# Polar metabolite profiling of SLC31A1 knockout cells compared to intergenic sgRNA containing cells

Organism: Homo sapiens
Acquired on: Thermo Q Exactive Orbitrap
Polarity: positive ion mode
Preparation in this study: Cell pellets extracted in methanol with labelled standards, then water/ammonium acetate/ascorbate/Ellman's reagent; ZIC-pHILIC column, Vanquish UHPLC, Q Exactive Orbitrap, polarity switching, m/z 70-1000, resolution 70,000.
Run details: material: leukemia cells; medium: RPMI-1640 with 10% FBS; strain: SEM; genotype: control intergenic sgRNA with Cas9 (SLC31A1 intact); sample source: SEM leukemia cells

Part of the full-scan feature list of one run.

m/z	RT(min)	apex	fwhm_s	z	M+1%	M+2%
102.055	6.42	1.6e8	14	-	-	-
125.071	6.44	8.2e6	13	1	7	-
171.076	6.44	7.3e6	34	-	-	-
84.044	6.46	5.7e6	24	1	5	-
205.118	6.46	2.5e6	15	1	12	-
120.065	6.48	9.7e7	38	1	4	-
138.076	6.48	7.9e6	36	1	5	-
90.055	6.48	5.9e6	33	-	-	-
142.097	6.48	4.4e6	20	1	8	-
102.055	6.50	1.7e8	14	1	4	-
143.081	6.50	1.4e7	33	1	7	-
119.082	6.52	6.3e6	30	-	-	-
222.097	6.54	6.4e7	18	1	9	1
103.058	6.56	6.4e6	6	-	-	-
217.082	6.60	2.3e6	18	1	10	-
84.044	6.62	4.7e6	20	-	-	-
141.066	6.63	1.8e8	13	1	7	-
159.076	6.63	1.5e8	14	1	7	1
123.055	6.63	1.5e7	13	1	8	-
102.055	6.69	1.2e8	15	-	-	-
276.107	6.75	7.5e6	18	1	12	-
247.129	6.81	2.3e6	14	1	11	-
129.066	6.86	1.5e7	12	1	5	-
161.092	6.86	5.4e6	26	-	-	-
213.087	6.88	5.5e6	13	-	-	-
306.118	6.88	2.2e6	13	1	15	-
227.102	6.90	5.5e6	12	1	11	-
186.076	6.92	8.2e6	10	1	9	-
198.076	6.92	8.1e6	9	1	10	-
180.065	6.92	3.0e6	9	1	13	-
280.139	6.92	2.7e6	9	1	13	-
130.050	6.92	2.5e6	9	-	-	-
243.097	6.92	2.5e6	35	1	14	-
201.087	6.94	1.2e7	13	1	8	-
226.071	6.94	9.1e6	8	1	12	-
228.086	6.94	2.7e6	14	1	12	-
204.087	6.96	1.4e7	10	1	9	-
230.066	6.96	7.8e6	9	1	10	-
127.050	6.96	6.2e6	9	1	7	-
286.092	6.96	3.3e6	9	1	13	-
